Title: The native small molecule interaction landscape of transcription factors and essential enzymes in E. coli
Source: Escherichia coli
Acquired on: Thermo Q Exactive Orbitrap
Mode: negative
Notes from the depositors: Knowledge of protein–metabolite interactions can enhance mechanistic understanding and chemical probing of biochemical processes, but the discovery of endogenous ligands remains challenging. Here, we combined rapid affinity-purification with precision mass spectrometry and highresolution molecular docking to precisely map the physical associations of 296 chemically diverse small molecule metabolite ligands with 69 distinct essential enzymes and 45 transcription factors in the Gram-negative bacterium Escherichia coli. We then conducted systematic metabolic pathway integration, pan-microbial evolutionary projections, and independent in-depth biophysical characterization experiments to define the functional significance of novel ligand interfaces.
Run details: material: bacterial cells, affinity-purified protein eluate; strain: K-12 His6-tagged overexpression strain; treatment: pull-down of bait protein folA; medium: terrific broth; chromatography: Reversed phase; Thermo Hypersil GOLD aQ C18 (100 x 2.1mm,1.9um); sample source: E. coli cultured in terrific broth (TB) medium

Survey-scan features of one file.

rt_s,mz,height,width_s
62,294.976,8.9e5,8
62,147.973,8.5e5,14
62,451.924,8.1e5,8
62,129.054,8.0e5,13
62,212.000,7.0e5,8
62,182.988,6.8e5,13
62,385.952,6.8e5,8
62,168.972,6.7e5,27
62,112.984,6.1e5,14
62,150.961,5.9e5,21
62,334.968,5.9e5,9
62,283.949,5.8e5,9
62,218.949,5.7e5,14
62,345.959,5.4e5,8
62,297.964,4.8e5,8
62,258.942,4.8e5,16
62,232.965,4.7e5,12
62,127.000,4.3e5,10
62,513.934,4.2e5,6
62,465.939,4.0e5,7
62,505.932,3.9e5,7
62,389.913,3.8e5,9
62,272.958,3.3e5,12
62,323.941,3.3e5,9
62,337.957,3.1e5,9
62,516.922,3.0e5,6
62,443.922,3.0e5,9
62,403.929,2.8e5,7
62,399.967,2.8e5,6
62,454.912,2.6e5,8
62,159.102,2.4e5,11
62,841.718,2.3e5,10
62,735.754,2.2e5,13
62,494.905,2.2e5,7
62,468.928,2.1e5,7
62,164.977,2.1e5,13
63,491.916,7.0e5,8
63,324.914,6.3e5,13
63,440.933,6.3e5,9
63,554.899,6.1e5,8
63,400.940,5.4e5,8
63,338.929,5.2e5,9
63,557.888,4.3e5,8
63,145.086,3.5e5,28
63,429.905,3.4e5,10
63,469.171,3.3e5,6
63,594.892,2.6e5,7
63,536.842,2.4e5,12
63,660.864,2.1e5,5
63,508.921,2.0e5,6
64,135.044,1.6e7,8
64,252.965,6.7e6,9
64,212.972,4.3e6,10
64,423.929,2.9e6,8
64,255.954,2.8e6,12
64,383.936,2.6e6,8
64,215.961,2.0e6,13
64,426.917,1.6e6,9
64,143.106,1.4e6,12
64,157.122,1.0e6,27
64,171.138,9.0e5,28
64,375.934,8.0e5,10
64,532.882,7.2e5,7
64,598.853,5.9e5,9
64,364.906,5.3e5,12
64,115.075,5.1e5,17
64,506.904,3.8e5,8
64,378.922,3.4e5,10
64,167.019,3.3e5,44
64,546.897,3.3e5,7
64,1060.688,3.3e5,7
64,785.777,2.9e5,9
64,444.895,2.8e5,10
64,693.826,2.7e5,8
64,125.991,2.7e5,7
64,1162.609,2.5e5,12
64,612.868,2.2e5,6
64,154.993,2.2e5,9
64,242.176,2.2e5,8
64,687.791,2.2e5,5
64,840.756,2.1e5,12
64,979.666,2.0e5,12
65,359.902,7.2e6,13
65,318.937,5.5e6,9
65,358.930,5.4e6,8
65,424.901,3.9e6,8
65,464.894,2.5e6,9
65,530.865,2.4e6,8
65,321.925,2.3e6,10
65,571.831,2.1e6,9
65,361.918,2.1e6,12
65,570.858,1.9e6,8
65,636.830,1.8e6,8
65,611.823,1.8e6,9
65,427.889,1.7e6,10
65,489.900,1.7e6,8
65,1036.652,1.5e6,13
65,677.795,1.4e6,8
65,823.752,1.4e6,8
65,742.794,1.4e6,7
